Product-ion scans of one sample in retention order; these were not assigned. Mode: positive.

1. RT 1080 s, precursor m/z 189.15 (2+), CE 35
mz=318.29, rel=3; mz=317.27, rel=7; mz=289.21, rel=14; mz=288.18, rel=3; mz=276.21, rel=8; mz=275.25, rel=58; mz=274.16, rel=16; mz=219.15, rel=4; mz=171.03, rel=19; mz=147.02, rel=100; mz=145.10, rel=11; mz=61.04, rel=3; mz=60.00, rel=14; mz=58.97, rel=11

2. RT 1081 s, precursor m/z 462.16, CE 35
mz=453.26, rel=3; mz=452.47, rel=5; mz=451.46, rel=7; mz=445.18, rel=13; mz=444.15, rel=14; mz=443.05, rel=46; mz=381.01, rel=2; mz=379.40, rel=2; mz=283.80, rel=3; mz=282.68, rel=82; mz=281.92, rel=11; mz=253.08, rel=2; mz=148.09, rel=3; mz=147.05, rel=100

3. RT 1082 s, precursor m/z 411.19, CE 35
mz=401.92, rel=11; mz=393.07, rel=100; mz=392.47, rel=24; mz=374.98, rel=49; mz=357.01, rel=8; mz=349.02, rel=11; mz=331.16, rel=16; mz=249.04, rel=14; mz=231.29, rel=6; mz=189.31, rel=16; mz=163.02, rel=79; mz=145.06, rel=61; mz=127.18, rel=10; mz=125.05, rel=10

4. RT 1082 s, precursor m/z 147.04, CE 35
mz=129.07, rel=13; mz=119.03, rel=100; mz=110.99, rel=1; mz=101.04, rel=1; mz=91.09, rel=2

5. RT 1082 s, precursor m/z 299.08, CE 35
mz=290.01, rel=1; mz=281.10, rel=7; mz=280.42, rel=2; mz=253.19, rel=3; mz=163.00, rel=100

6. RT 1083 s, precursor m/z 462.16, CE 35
mz=453.67, rel=3; mz=452.56, rel=5; mz=451.42, rel=4; mz=445.19, rel=8; mz=444.21, rel=10; mz=443.10, rel=32; mz=397.20, rel=1; mz=299.22, rel=1; mz=283.84, rel=4; mz=282.77, rel=76; mz=282.05, rel=21; mz=253.25, rel=1; mz=148.09, rel=6; mz=147.05, rel=100

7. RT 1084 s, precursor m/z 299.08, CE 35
mz=289.99, rel=2; mz=281.11, rel=8; mz=280.31, rel=1; mz=253.18, rel=3; mz=163.05, rel=100

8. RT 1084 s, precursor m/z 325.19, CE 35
mz=307.23, rel=4; mz=279.15, rel=1; mz=163.08, rel=1; mz=115.08, rel=100

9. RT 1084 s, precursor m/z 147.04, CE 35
mz=129.04, rel=9; mz=119.01, rel=100; mz=101.10, rel=1; mz=91.10, rel=2

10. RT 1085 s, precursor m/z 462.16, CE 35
mz=453.12, rel=4; mz=452.20, rel=3; mz=451.50, rel=3; mz=445.28, rel=7; mz=444.24, rel=8; mz=443.03, rel=23; mz=425.16, rel=1; mz=417.28, rel=2; mz=283.70, rel=4; mz=282.65, rel=89; mz=281.67, rel=9; mz=265.14, rel=2; mz=148.06, rel=6; mz=147.04, rel=100

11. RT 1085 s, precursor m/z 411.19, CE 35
mz=401.98, rel=7; mz=393.06, rel=100; mz=392.45, rel=18; mz=375.14, rel=48; mz=374.45, rel=7; mz=357.16, rel=7; mz=349.14, rel=9; mz=331.22, rel=17; mz=249.13, rel=10; mz=189.08, rel=11; mz=163.01, rel=80; mz=145.06, rel=66; mz=127.11, rel=9; mz=125.14, rel=12

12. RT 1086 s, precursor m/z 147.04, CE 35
mz=129.02, rel=6; mz=119.01, rel=100; mz=101.21, rel=1; mz=91.14, rel=2

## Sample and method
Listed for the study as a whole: Physcomitrium patens, blank sample
MS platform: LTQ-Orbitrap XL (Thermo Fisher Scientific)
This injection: organism: Physcomitrium patens; tissue: gametophore; strain: Gransden; treatment: 15N treatment
Project: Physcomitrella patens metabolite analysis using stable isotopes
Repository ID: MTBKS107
